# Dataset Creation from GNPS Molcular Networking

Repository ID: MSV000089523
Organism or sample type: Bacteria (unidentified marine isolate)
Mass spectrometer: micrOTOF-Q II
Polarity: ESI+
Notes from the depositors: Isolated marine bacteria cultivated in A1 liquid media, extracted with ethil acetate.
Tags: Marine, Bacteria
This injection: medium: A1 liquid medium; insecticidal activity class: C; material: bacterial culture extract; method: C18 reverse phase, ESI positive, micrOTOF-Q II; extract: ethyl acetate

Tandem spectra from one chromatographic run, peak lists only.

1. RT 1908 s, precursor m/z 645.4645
117.096 = 27
133.084 = 100
265.161 = 28
309.191 = 25
313.320 = 79
314.312 = 25
353.217 = 37
357.335 = 51
459.269 = 30
460.279 = 28
485.305 = 28
636.943 = 54
637.937 = 26
643.493 = 51

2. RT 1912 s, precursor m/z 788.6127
95.103 = 2
102.128 = 2
265.165 = 2
294.195 = 2
296.725 = 2
297.276 = 2
301.278 = 3
320.668 = 2
336.081 = 2
367.250 = 2
383.203 = 2
463.275 = 2
648.428 = 2
788.607 = 100

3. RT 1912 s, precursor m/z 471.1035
116.049 = 11
268.037 = 3
283.177 = 4
286.027 = 9
305.242 = 5
311.051 = 4
419.372 = 4
438.382 = 3
439.335 = 3
451.373 = 4
454.356 = 3
468.379 = 3
469.380 = 7
471.107 = 100

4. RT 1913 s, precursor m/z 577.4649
107.091 = 36
109.105 = 41
117.100 = 27
255.223 = 28
299.294 = 54
323.202 = 33
353.217 = 26
357.346 = 49
415.293 = 35
416.316 = 32
429.274 = 30
561.362 = 32
574.439 = 73
575.404 = 100

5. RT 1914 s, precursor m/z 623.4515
117.090 = 68
131.067 = 18
133.089 = 60
265.167 = 34
274.180 = 18
283.172 = 22
283.253 = 18
309.196 = 34
311.241 = 18
313.304 = 100
353.224 = 44
357.336 = 68
397.255 = 33
551.441 = 21

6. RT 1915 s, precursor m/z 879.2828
116.053 = 7
128.141 = 3
286.031 = 2
288.033 = 3
471.104 = 42
472.111 = 23
473.101 = 100
474.101 = 23
475.103 = 9

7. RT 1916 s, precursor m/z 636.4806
115.078 = 31
117.087 = 38
291.217 = 100
297.278 = 27
309.215 = 24
311.295 = 18
349.257 = 48
407.301 = 63
465.353 = 18
500.373 = 18
540.411 = 17
599.430 = 21
619.523 = 18
634.449 = 21

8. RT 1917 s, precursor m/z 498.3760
91.050 = 30
95.091 = 13
99.045 = 13
101.059 = 32
102.125 = 14
104.048 = 13
117.065 = 17
130.039 = 100
131.040 = 12
163.070 = 61
283.170 = 21
295.151 = 18
363.315 = 32
495.559 = 28

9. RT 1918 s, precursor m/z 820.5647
284.721 = 11
311.111 = 11
311.298 = 100
312.298 = 43
313.295 = 15
321.738 = 9
357.168 = 8
366.676 = 8
416.285 = 9
456.395 = 8
571.850 = 10
611.360 = 8
813.757 = 10
820.558 = 15

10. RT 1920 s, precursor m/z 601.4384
109.103 = 65
117.088 = 43
133.087 = 100
269.284 = 35
309.185 = 71
313.313 = 97
327.202 = 60
353.221 = 55
357.333 = 80
371.235 = 35
397.241 = 79
415.262 = 59
591.362 = 55
599.436 = 53

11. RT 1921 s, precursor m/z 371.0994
107.081 = 6
111.053 = 7
130.160 = 6
267.999 = 13
285.003 = 6
290.996 = 6
324.354 = 5
325.327 = 7
333.227 = 5
337.212 = 5
356.074 = 7
366.277 = 6
368.396 = 20
369.396 = 100

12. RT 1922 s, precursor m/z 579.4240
117.088 = 52
133.081 = 59
265.158 = 52
283.175 = 40
299.286 = 78
309.191 = 69
313.313 = 69
353.220 = 48
357.339 = 100
375.205 = 30
377.213 = 31
397.247 = 31
443.289 = 29
547.339 = 59

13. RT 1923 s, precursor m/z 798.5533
97.067 = 5
99.072 = 5
115.074 = 5
130.073 = 5
290.092 = 6
311.294 = 100
312.297 = 31
313.295 = 9
355.316 = 10
378.724 = 5
383.299 = 6
461.844 = 6
783.543 = 6
783.692 = 7

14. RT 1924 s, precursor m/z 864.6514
113.088 = 34
255.235 = 100
257.127 = 36
291.223 = 39
302.153 = 48
311.273 = 56
329.243 = 47
410.317 = 39
431.468 = 43
441.166 = 36
465.205 = 34
521.211 = 39
529.890 = 48
798.549 = 38

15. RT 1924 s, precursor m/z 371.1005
91.060 = 6
98.968 = 7
101.059 = 7
119.065 = 6
120.042 = 8
128.112 = 5
151.118 = 7
277.272 = 6
285.014 = 7
299.267 = 6
319.296 = 8
351.267 = 6
355.059 = 11
369.399 = 100

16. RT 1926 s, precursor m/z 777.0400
266.992 = 10
285.005 = 12
299.053 = 13
311.292 = 100
312.298 = 30
313.304 = 9
371.098 = 32
372.103 = 12
373.099 = 10
397.260 = 9
445.127 = 8
446.117 = 8
447.118 = 8
777.032 = 9

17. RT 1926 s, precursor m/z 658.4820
115.075 = 28
117.079 = 41
133.084 = 19
292.720 = 34
329.306 = 23
349.179 = 26
405.295 = 22
415.242 = 25
447.315 = 24
459.286 = 52
509.436 = 20
640.503 = 19
641.485 = 29
656.523 = 100

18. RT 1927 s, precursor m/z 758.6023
133.080 = 13
147.091 = 9
301.271 = 7
306.732 = 8
312.299 = 8
328.751 = 10
354.233 = 6
451.350 = 9
453.326 = 6
560.380 = 7
741.553 = 9
755.584 = 24
756.596 = 38
758.595 = 100

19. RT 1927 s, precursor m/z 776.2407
266.973 = 4
299.061 = 7
311.292 = 100
312.036 = 4
312.295 = 29
355.062 = 7
356.075 = 5
359.036 = 5
371.104 = 24
372.099 = 8
429.088 = 8
430.088 = 5
445.137 = 12
503.117 = 8

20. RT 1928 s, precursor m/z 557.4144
109.122 = 15
133.087 = 35
309.188 = 30
311.284 = 19
313.309 = 28
327.201 = 17
353.220 = 19
357.332 = 19
371.222 = 32
397.239 = 14
547.334 = 21
554.549 = 100
555.555 = 85
557.416 = 55

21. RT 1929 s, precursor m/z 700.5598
117.088 = 2
257.243 = 1
301.273 = 5
309.190 = 1
310.282 = 1
345.297 = 1
367.252 = 1
389.327 = 1
425.301 = 1
495.383 = 2
503.306 = 1
535.415 = 2
698.566 = 2
700.555 = 100

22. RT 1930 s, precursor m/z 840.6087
283.260 = 100
284.254 = 27
285.267 = 27
309.245 = 16
357.133 = 16
362.269 = 15
371.199 = 14
396.781 = 14
413.250 = 14
531.312 = 14
807.637 = 16
823.535 = 14
827.619 = 14
840.605 = 48

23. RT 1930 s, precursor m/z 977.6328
120.077 = 28
291.128 = 15
318.150 = 18
432.234 = 17
437.216 = 12
552.275 = 17
578.293 = 18
582.276 = 17
583.293 = 15
596.308 = 67
597.304 = 100
598.381 = 15
633.490 = 12
977.627 = 39

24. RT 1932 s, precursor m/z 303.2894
279.262 = 100
286.156 = 69
298.335 = 11
301.196 = 80

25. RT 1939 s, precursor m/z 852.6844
106.078 = 10
255.222 = 38
256.226 = 14
283.260 = 100
284.262 = 59
285.716 = 13
313.729 = 10
340.398 = 13
350.772 = 12
464.226 = 10
521.737 = 12
617.306 = 12
730.623 = 10
751.522 = 11

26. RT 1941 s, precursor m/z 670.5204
103.036 = 22
133.080 = 12
270.707 = 11
283.265 = 30
287.249 = 30
313.311 = 13
345.294 = 8
357.326 = 9
459.275 = 21
653.498 = 40
654.493 = 12
668.497 = 13
668.615 = 8
670.520 = 100

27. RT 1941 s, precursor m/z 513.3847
100.072 = 24
133.089 = 23
147.091 = 20
275.202 = 15
313.298 = 17
327.201 = 19
471.104 = 72
472.127 = 20
473.099 = 62
475.092 = 25
494.283 = 17
495.390 = 22
511.235 = 17
511.464 = 100

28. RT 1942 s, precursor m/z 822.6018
109.100 = 14
120.079 = 13
165.091 = 12
281.171 = 13
285.174 = 14
309.274 = 85
310.277 = 100
313.877 = 12
336.250 = 12
368.002 = 14
372.283 = 15
435.198 = 13
505.331 = 16
641.454 = 12

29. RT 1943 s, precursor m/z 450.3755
88.042 = 28
103.044 = 80
131.087 = 33
197.220 = 28
254.839 = 24
285.261 = 100
305.304 = 26
347.318 = 97
357.361 = 26
432.354 = 27
433.360 = 56
434.341 = 47
435.409 = 35
450.369 = 38

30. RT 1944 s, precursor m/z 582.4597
103.041 = 57
104.039 = 26
283.260 = 19
295.172 = 20
297.145 = 13
313.306 = 33
341.183 = 66
357.340 = 19
371.234 = 20
565.440 = 90
566.420 = 29
567.464 = 23
580.496 = 34
582.464 = 100

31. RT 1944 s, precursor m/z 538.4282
103.037 = 4
284.330 = 3
297.149 = 4
298.345 = 5
521.402 = 3
536.612 = 100

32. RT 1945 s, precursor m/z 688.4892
311.295 = 100
312.295 = 22
397.226 = 29
415.229 = 38
416.238 = 8
430.083 = 8
483.360 = 18
484.373 = 8
503.297 = 7
653.456 = 22
654.461 = 15
671.499 = 8
686.204 = 10
686.532 = 8

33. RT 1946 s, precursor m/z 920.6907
134.084 = 67
292.095 = 39
310.192 = 57
324.212 = 75
328.696 = 42
331.214 = 49
371.078 = 50
373.263 = 43
423.253 = 54
427.203 = 43
446.148 = 49
520.186 = 46
557.451 = 43
905.699 = 100

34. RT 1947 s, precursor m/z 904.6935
107.090 = 66
121.072 = 66
292.241 = 66
306.750 = 59
329.766 = 58
336.738 = 78
348.271 = 69
358.748 = 73
463.815 = 70
464.303 = 90
511.332 = 71
624.597 = 59
884.267 = 73
891.665 = 100

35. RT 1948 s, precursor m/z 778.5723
117.083 = 15
262.183 = 20
273.186 = 17
291.206 = 21
309.277 = 72
310.270 = 22
347.230 = 14
356.070 = 23
357.061 = 14
371.084 = 19
377.272 = 14
521.105 = 14
592.354 = 15
778.565 = 100

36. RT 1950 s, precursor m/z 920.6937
117.095 = 56
133.079 = 100
260.095 = 50
370.291 = 44
371.100 = 85
425.305 = 47
428.302 = 47
437.308 = 47
447.299 = 51
596.482 = 53
738.467 = 47
790.490 = 44
889.211 = 46
906.703 = 46

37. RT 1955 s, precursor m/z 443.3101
131.085 = 1
297.272 = 1
314.339 = 1
348.162 = 1
367.395 = 1
387.195 = 1
393.419 = 1
405.366 = 1
424.373 = 1
427.347 = 1
440.524 = 1
440.803 = 1
441.346 = 4
443.312 = 100

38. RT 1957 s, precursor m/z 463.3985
97.090 = 41
117.093 = 37
285.290 = 32
301.268 = 100
301.359 = 31
317.313 = 27
319.105 = 26
329.287 = 29
344.304 = 30
353.310 = 26
359.299 = 31
419.386 = 31
443.431 = 34
444.348 = 55

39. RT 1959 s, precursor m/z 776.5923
107.043 = 6
255.232 = 3
277.208 = 7
286.711 = 3
307.301 = 3
309.299 = 3
315.717 = 3
336.749 = 3
647.439 = 10
648.433 = 10
759.560 = 17
760.564 = 18
761.549 = 4
776.589 = 100

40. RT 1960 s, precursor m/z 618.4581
105.076 = 4
273.696 = 4
281.180 = 5
286.126 = 4
297.046 = 4
299.229 = 4
302.277 = 5
306.727 = 3
383.178 = 4
411.375 = 4
485.340 = 6
583.466 = 4
616.485 = 5
618.458 = 100

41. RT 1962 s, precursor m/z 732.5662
115.073 = 1
121.066 = 2
133.086 = 2
389.335 = 2
559.369 = 1
603.403 = 15
604.409 = 5
605.400 = 2
690.482 = 1
715.531 = 16
716.528 = 7
717.532 = 2
730.531 = 2
732.559 = 100

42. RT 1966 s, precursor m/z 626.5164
299.727 = 13
301.273 = 100
302.275 = 32
311.299 = 20
319.277 = 15
359.295 = 21
404.131 = 17
417.381 = 16
455.282 = 13
530.361 = 13
609.495 = 37
610.514 = 17
624.529 = 15
626.512 = 79

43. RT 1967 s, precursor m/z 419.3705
101.055 = 24
103.074 = 26
121.059 = 27
136.076 = 28
271.264 = 22
277.244 = 21
295.226 = 49
302.122 = 22
315.293 = 40
347.301 = 21
365.301 = 100
366.296 = 21
387.315 = 24
417.322 = 28

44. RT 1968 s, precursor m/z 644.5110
121.059 = 7
122.062 = 3
277.210 = 3
321.254 = 3
403.233 = 20
404.237 = 3
405.233 = 2
515.359 = 100
516.365 = 25
517.360 = 5
625.469 = 2
627.477 = 30
628.485 = 11
644.507 = 95

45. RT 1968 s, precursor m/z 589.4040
109.112 = 1
127.119 = 1
258.213 = 1
308.289 = 1
410.377 = 1
411.312 = 2
429.326 = 2
430.331 = 1
448.270 = 1
570.246 = 1
573.396 = 2
586.457 = 1
587.423 = 2
589.409 = 100

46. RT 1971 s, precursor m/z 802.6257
111.110 = 53
133.095 = 43
283.238 = 43
285.209 = 59
291.219 = 46
291.726 = 53
292.249 = 58
293.713 = 52
301.271 = 100
311.184 = 48
329.243 = 50
367.283 = 45
381.744 = 46
538.436 = 43

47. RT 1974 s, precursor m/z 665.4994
115.100 = 12
117.088 = 43
130.149 = 18
283.261 = 15
291.222 = 15
338.235 = 13
349.273 = 26
375.254 = 14
405.296 = 15
407.303 = 19
465.330 = 31
482.363 = 14
662.488 = 100
663.495 = 94

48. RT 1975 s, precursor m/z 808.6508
99.055 = 8
255.233 = 28
256.240 = 8
283.080 = 7
283.261 = 100
284.264 = 35
367.062 = 6
426.309 = 7
473.854 = 6
484.422 = 7
539.416 = 6
606.301 = 8
775.570 = 8
808.651 = 89

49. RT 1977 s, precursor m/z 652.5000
117.088 = 6
133.083 = 4
306.742 = 3
309.281 = 6
310.285 = 3
311.292 = 6
313.307 = 14
353.219 = 4
357.333 = 15
415.249 = 9
551.461 = 3
595.456 = 4
639.504 = 100
652.496 = 38

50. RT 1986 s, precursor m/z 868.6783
117.092 = 73
152.195 = 52
255.245 = 59
258.320 = 29
309.280 = 100
325.063 = 46
365.251 = 57
405.279 = 70
411.353 = 32
524.294 = 62
757.495 = 36
864.875 = 27
866.399 = 21
868.668 = 43

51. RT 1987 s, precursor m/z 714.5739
117.093 = 1
257.239 = 1
301.275 = 6
302.273 = 2
323.207 = 1
345.293 = 1
363.310 = 1
451.359 = 2
452.359 = 1
491.399 = 1
492.397 = 1
549.436 = 1
697.536 = 1
714.571 = 100

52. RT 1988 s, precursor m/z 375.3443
99.059 = 13
117.090 = 28
138.093 = 19
147.097 = 17
201.145 = 14
285.064 = 20
293.166 = 32
295.713 = 7
295.852 = 4
297.257 = 100
301.980 = 21
329.294 = 21
343.060 = 27
366.661 = 7

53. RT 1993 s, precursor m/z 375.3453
103.075 = 22
105.023 = 17
105.072 = 34
138.089 = 15
151.099 = 19
266.173 = 11
271.338 = 28
276.243 = 26
289.165 = 19
297.238 = 100
298.258 = 21
303.185 = 17
328.219 = 14
373.265 = 11

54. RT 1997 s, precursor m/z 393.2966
95.090 = 9
107.061 = 4
117.090 = 14
275.197 = 5
281.165 = 4
282.150 = 5
297.243 = 12
297.363 = 5
299.299 = 10
332.187 = 5
375.341 = 11
376.346 = 6
391.313 = 6
393.297 = 100

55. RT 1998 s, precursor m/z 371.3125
101.053 = 66
111.042 = 75
123.111 = 50
129.061 = 100
148.099 = 18
172.199 = 25
233.253 = 16
275.252 = 57
276.265 = 75
309.158 = 55
328.257 = 52
342.343 = 59
344.245 = 55
369.400 = 70

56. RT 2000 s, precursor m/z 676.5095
302.275 = 6
311.284 = 5
313.206 = 4
313.726 = 7
314.742 = 5
332.108 = 5
377.222 = 4
383.262 = 5
406.319 = 4
424.311 = 5
427.336 = 5
639.459 = 4
658.451 = 4
676.509 = 100

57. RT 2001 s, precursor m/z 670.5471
117.089 = 1
133.084 = 1
257.246 = 1
279.179 = 1
301.274 = 16
302.275 = 3
389.325 = 1
407.332 = 3
408.333 = 1
447.363 = 3
448.365 = 1
465.367 = 1
505.406 = 1
670.546 = 100

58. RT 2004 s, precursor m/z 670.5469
117.090 = 1
257.238 = 1
279.181 = 1
301.273 = 16
302.280 = 3
303.277 = 1
345.296 = 1
389.323 = 1
390.323 = 1
407.335 = 3
408.340 = 1
447.364 = 4
448.373 = 1
670.546 = 100

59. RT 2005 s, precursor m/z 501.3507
101.066 = 1
112.908 = 1
309.832 = 1
324.118 = 1
330.112 = 1
353.837 = 1
458.212 = 1
499.276 = 1
499.417 = 3
501.355 = 100

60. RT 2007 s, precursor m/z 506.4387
93.069 = 27
107.076 = 22
127.140 = 31
147.101 = 24
315.291 = 100
316.304 = 35
317.379 = 20
333.304 = 24
432.367 = 20
464.463 = 31
481.386 = 20
491.411 = 40
503.348 = 22
504.357 = 51

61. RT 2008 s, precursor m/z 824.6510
147.099 = 16
253.847 = 13
255.224 = 38
256.235 = 37
283.267 = 15
324.133 = 20
334.242 = 18
563.396 = 18
730.049 = 21
738.179 = 25
809.223 = 19
820.188 = 11
821.188 = 13
824.646 = 100

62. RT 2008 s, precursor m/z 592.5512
130.158 = 100
131.171 = 21
145.108 = 11
285.261 = 9
311.298 = 39
319.278 = 8
327.315 = 9
392.302 = 9
540.351 = 11
561.357 = 8
577.469 = 8
578.512 = 18
578.678 = 7
590.416 = 10

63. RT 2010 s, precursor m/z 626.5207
131.103 = 3
257.247 = 2
297.280 = 2
300.834 = 1
301.273 = 11
302.282 = 3
345.304 = 5
363.315 = 3
364.314 = 2
403.336 = 6
404.338 = 2
421.371 = 2
519.417 = 1
626.517 = 100

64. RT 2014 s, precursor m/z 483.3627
89.054 = 1
93.067 = 1
131.104 = 3
242.252 = 1
250.791 = 1
286.271 = 1
314.905 = 1
315.292 = 4
316.289 = 9
317.311 = 1
462.030 = 1
480.417 = 2
481.352 = 17
483.365 = 100

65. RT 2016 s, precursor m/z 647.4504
130.161 = 1
251.178 = 1
331.203 = 1
345.227 = 1
359.209 = 2
441.281 = 2
459.346 = 1
500.491 = 1
613.458 = 2
625.664 = 2
644.469 = 2
645.319 = 2
645.471 = 7
647.446 = 100

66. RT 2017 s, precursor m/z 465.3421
97.102 = 5
102.066 = 4
115.067 = 5
154.062 = 4
181.070 = 4
270.174 = 4
289.137 = 4
331.133 = 4
337.148 = 4
356.064 = 4
361.382 = 4
450.405 = 4
463.418 = 4
465.347 = 100

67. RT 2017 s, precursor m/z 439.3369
108.081 = 5
113.128 = 5
273.257 = 5
282.237 = 4
316.320 = 3
384.318 = 5
393.316 = 5
408.481 = 2
420.404 = 2
423.305 = 4
436.757 = 3
436.917 = 3
437.375 = 7
439.338 = 100

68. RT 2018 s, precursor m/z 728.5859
117.094 = 7
287.269 = 9
295.727 = 8
319.081 = 7
361.751 = 8
404.260 = 8
440.785 = 8
685.437 = 67
686.428 = 35
687.431 = 15
711.566 = 17
712.547 = 8
726.473 = 8
728.586 = 100

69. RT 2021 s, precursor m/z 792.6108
129.089 = 4
130.159 = 100
131.160 = 22
133.069 = 6
309.694 = 7
335.107 = 6
335.769 = 6
339.227 = 7
409.107 = 4
483.351 = 5
621.397 = 4
624.428 = 4
663.468 = 4
664.448 = 9

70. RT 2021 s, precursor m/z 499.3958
95.061 = 1
255.244 = 2
270.008 = 1
283.055 = 1
284.171 = 2
328.312 = 2
331.675 = 1
333.212 = 2
350.254 = 2
415.442 = 1
419.914 = 1
427.345 = 2
497.367 = 8
499.395 = 100

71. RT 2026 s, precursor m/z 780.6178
109.144 = 5
117.095 = 11
118.093 = 5
255.232 = 35
256.227 = 6
439.201 = 5
463.348 = 6
553.395 = 5
564.405 = 5
664.443 = 5
665.455 = 9
683.415 = 4
746.583 = 5
780.612 = 100

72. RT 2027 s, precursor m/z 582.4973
97.102 = 4
111.123 = 2
131.104 = 4
291.815 = 2
301.272 = 71
302.273 = 17
319.286 = 9
328.246 = 2
359.312 = 12
360.313 = 6
360.404 = 2
435.379 = 2
443.763 = 2
582.493 = 100

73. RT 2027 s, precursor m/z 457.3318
356.442 = 6
426.326 = 9
447.210 = 8
453.039 = 5
455.363 = 79
457.333 = 100

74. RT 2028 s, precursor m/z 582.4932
97.103 = 2
113.136 = 2
131.104 = 3
169.202 = 2
257.249 = 3
301.274 = 65
302.279 = 8
319.277 = 3
359.314 = 11
360.319 = 2
377.326 = 2
418.343 = 2
565.480 = 2
582.493 = 100

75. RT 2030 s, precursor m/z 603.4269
120.073 = 6
325.777 = 2
342.411 = 2
380.283 = 2
417.240 = 2
447.211 = 2
473.405 = 2
545.358 = 2
563.120 = 4
587.431 = 2
588.443 = 3
600.488 = 3
601.421 = 4
603.425 = 100

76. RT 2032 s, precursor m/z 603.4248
279.310 = 1
305.887 = 1
308.222 = 1
456.261 = 1
472.386 = 1
536.577 = 1
561.882 = 1
569.436 = 1
583.877 = 1
600.486 = 1
601.032 = 1
601.183 = 1
601.560 = 1
603.419 = 100

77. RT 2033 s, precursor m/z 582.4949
111.118 = 1
117.090 = 3
131.096 = 1
257.241 = 1
301.273 = 63
302.279 = 11
303.275 = 1
319.286 = 4
359.317 = 13
360.314 = 4
417.351 = 3
418.366 = 1
565.467 = 1
582.492 = 100

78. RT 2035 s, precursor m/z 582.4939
117.095 = 1
131.106 = 2
169.192 = 1
301.273 = 57
302.278 = 10
319.287 = 4
359.314 = 13
360.313 = 4
417.349 = 2
565.458 = 1
582.495 = 100

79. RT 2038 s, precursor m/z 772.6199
110.065 = 12
259.097 = 6
279.185 = 7
301.265 = 7
322.223 = 8
449.337 = 8
510.384 = 17
523.362 = 6
560.356 = 7
621.442 = 7
646.480 = 7
648.415 = 6
755.592 = 6
772.613 = 100

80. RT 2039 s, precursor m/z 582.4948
111.113 = 3
169.197 = 2
301.273 = 61
302.280 = 10
303.285 = 2
319.288 = 4
359.312 = 12
360.315 = 3
417.350 = 1
582.492 = 100

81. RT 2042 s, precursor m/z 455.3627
330.398 = 9
396.072 = 21
410.318 = 7
421.832 = 12
451.805 = 3
452.040 = 4
452.876 = 4
453.026 = 4
453.343 = 100
453.783 = 11

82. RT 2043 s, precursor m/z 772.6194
110.054 = 2
112.107 = 2
113.126 = 2
269.201 = 3
299.777 = 3
345.288 = 5
381.245 = 3
418.786 = 3
451.396 = 3
491.407 = 5
509.398 = 3
570.432 = 3
663.614 = 3
772.611 = 100

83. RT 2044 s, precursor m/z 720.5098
327.071 = 7
383.141 = 23
384.140 = 3
439.203 = 41
440.199 = 15
495.266 = 41
496.266 = 11
551.324 = 8
607.388 = 13
608.398 = 4
663.454 = 100
664.451 = 32
665.462 = 7
673.108 = 3

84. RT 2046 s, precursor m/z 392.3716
97.096 = 15
108.068 = 7
109.098 = 7
111.136 = 7
120.076 = 6
131.106 = 22
147.105 = 8
285.276 = 51
286.275 = 11
343.313 = 100
344.316 = 25
345.321 = 10
375.346 = 31
390.254 = 8

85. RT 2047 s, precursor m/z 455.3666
125.126 = 1
278.167 = 1
347.282 = 1
361.134 = 1
371.150 = 1
407.712 = 1
448.153 = 1
448.892 = 1
452.819 = 1
452.978 = 1
453.353 = 26
453.826 = 1
455.368 = 100

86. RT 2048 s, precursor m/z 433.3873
113.132 = 23
129.084 = 16
225.249 = 13
239.952 = 3
271.262 = 12
277.201 = 13
283.264 = 100
283.791 = 10
295.221 = 17
305.221 = 12
342.251 = 23
419.366 = 10
431.307 = 33
431.433 = 16

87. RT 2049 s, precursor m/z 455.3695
111.115 = 1
371.151 = 1
453.354 = 21
455.368 = 100

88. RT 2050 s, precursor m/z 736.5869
95.081 = 2
227.187 = 2
255.235 = 22
256.237 = 6
273.194 = 3
347.198 = 3
439.212 = 3
495.271 = 3
663.441 = 2
664.450 = 2
679.481 = 2
733.548 = 22
734.544 = 28
736.586 = 100

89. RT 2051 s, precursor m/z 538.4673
107.081 = 4
111.115 = 4
131.107 = 7
257.247 = 7
275.261 = 5
315.290 = 100
316.292 = 22
317.291 = 4
321.271 = 4
333.297 = 9
373.322 = 11
521.433 = 3
536.612 = 10
538.469 = 97

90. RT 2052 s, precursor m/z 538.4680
111.114 = 3
131.107 = 10
147.094 = 3
257.252 = 6
315.288 = 98
316.294 = 17
333.299 = 4
373.329 = 11
374.338 = 2
431.369 = 3
521.432 = 4
536.606 = 4
538.467 = 100

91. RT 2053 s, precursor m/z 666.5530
145.124 = 100
289.245 = 46
328.077 = 21
361.296 = 20
383.140 = 27
439.205 = 31
552.349 = 23
607.405 = 52
608.397 = 65
609.392 = 48
621.418 = 21
649.527 = 34
663.455 = 69
664.456 = 31
